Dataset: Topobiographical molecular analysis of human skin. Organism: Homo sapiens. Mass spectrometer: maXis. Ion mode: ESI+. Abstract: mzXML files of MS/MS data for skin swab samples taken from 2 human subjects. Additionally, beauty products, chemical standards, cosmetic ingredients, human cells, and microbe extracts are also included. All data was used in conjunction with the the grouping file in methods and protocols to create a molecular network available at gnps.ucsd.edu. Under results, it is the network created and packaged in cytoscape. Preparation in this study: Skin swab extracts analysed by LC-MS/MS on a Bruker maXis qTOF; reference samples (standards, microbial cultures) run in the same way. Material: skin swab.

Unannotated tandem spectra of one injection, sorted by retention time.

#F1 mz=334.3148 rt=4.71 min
strong (>30%): 149.059 298.275 316.283
medium (5-30%): 95.086 109.063 120.061 150.065 279.194 280.263 317.286

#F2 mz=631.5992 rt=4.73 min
strong (>30%): 280.263 298.270 316.285
medium (5-30%): 112.078 133.016 225.023 281.262 317.288 338.260 403.217

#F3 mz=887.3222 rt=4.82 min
strong (>30%): 455.130
medium (5-30%): 425.085 426.091 440.106 456.137 457.140
weak (<5%): 243.118 263.077 423.070 427.089

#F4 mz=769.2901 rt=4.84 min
strong (>30%): 335.218 337.105 455.131
medium (5-30%): 217.122 336.221 338.105 339.111 425.083 440.109 456.133

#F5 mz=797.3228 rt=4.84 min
strong (>30%): 365.137 366.140
medium (5-30%): 151.074 300.190 367.203 425.091 455.128 456.140 511.827 600.099

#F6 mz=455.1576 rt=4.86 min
strong (>30%): 161.095 191.111 218.192 245.152 263.130 277.212 386.272 425.076 440.113 453.289

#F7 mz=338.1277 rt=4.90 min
strong (>30%): 179.102 202.164 205.131 209.223 253.025 269.078 293.180 302.361 313.137 336.310

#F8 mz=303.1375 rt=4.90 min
strong (>30%): 113.057 242.136 256.264 268.266 286.274
medium (5-30%): 118.088 252.159 269.271 287.271 301.273

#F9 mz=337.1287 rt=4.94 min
strong (>30%): 135.120 179.100 196.017 211.088 220.108 225.100 269.068 287.199 335.174 335.219

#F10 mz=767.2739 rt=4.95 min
strong (>30%): 365.060 395.110 396.110
medium (5-30%): 107.046 211.912 234.150 351.171 366.064 395.193 508.275

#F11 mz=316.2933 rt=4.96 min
strong (>30%): 149.059 280.262 298.272
medium (5-30%): 95.085 105.034 123.080 133.107 254.244 295.113 299.274

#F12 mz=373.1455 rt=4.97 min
strong (>30%): 99.044 139.003 201.052 211.027 214.057 242.054 283.062 343.077 358.104 371.219

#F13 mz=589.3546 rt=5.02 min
strong (>30%): 213.112 227.127 383.207 401.216 415.231 553.298 571.310
medium (5-30%): 397.224 402.219 554.307

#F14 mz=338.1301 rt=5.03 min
strong (>30%): 110.978 127.114 137.124 149.062 161.136 170.002 202.101 276.221 336.146 336.218

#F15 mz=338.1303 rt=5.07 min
strong (>30%): 145.101 167.106 214.878 220.117 233.120 272.092 335.217

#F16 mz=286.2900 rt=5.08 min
strong (>30%): 268.263
medium (5-30%): 121.100 137.133 163.151 167.139 197.190 201.187 238.251 243.226 269.268

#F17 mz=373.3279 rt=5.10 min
strong (>30%): 254.247
medium (5-30%): 100.972 105.032 149.060 220.191 255.251 313.683 351.827 354.293 362.695

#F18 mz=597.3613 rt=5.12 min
strong (>30%): 125.091 126.101 163.113 171.100 332.362 349.233 546.382 566.023 577.343 595.346

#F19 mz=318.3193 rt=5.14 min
strong (>30%): 282.280 300.289 316.321
medium (5-30%): 133.098 149.058 193.142 202.110 264.266 283.287 301.291

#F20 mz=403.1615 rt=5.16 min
strong (>30%): 107.085 135.044 176.082 183.027 226.065 229.046 269.045 315.047 343.044 388.120

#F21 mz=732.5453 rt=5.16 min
strong (>30%): 318.300 319.302
medium (5-30%): 189.101 213.138 270.279 282.278 299.935 316.322 389.907 437.194

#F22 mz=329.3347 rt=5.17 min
strong (>30%): 268.262
medium (5-30%): 105.030 149.059 159.075 187.154 188.173 191.188 214.100 269.266 313.204

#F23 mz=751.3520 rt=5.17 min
strong (>30%): 437.193
medium (5-30%): 139.040 438.200 439.205
weak (<5%): 336.223 337.102 408.167 412.742 545.806 747.458

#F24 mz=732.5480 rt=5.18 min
strong (>30%): 316.321 318.300 319.306
medium (5-30%): 173.129 317.323 318.355 320.313 437.192 471.689 574.240

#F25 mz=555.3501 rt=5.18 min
strong (>30%): 141.112 456.239
medium (5-30%): 112.087 141.089 142.114 232.007 415.221 457.237 537.341 553.296

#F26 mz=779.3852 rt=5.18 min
strong (>30%): 437.195
medium (5-30%): 268.262 363.677 365.136 416.211 438.197
weak (<5%): 161.098 211.132 327.129 438.773

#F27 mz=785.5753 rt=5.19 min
strong (>30%): 268.263 371.325
medium (5-30%): 269.267 372.329
weak (<5%): 270.268 373.330

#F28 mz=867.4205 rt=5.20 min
strong (>30%): 453.168 454.170
medium (5-30%): 454.342 455.171 456.162 521.580
weak (<5%): 127.078 135.087 287.098 546.206

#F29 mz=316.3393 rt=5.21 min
strong (>30%): 149.058
medium (5-30%): 105.031 106.084 138.099 149.138 150.062 227.958 254.092 279.084

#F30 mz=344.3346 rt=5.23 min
strong (>30%): 105.035 163.074 308.294 309.300
medium (5-30%): 99.083 164.078 226.224 278.281 291.269 326.305
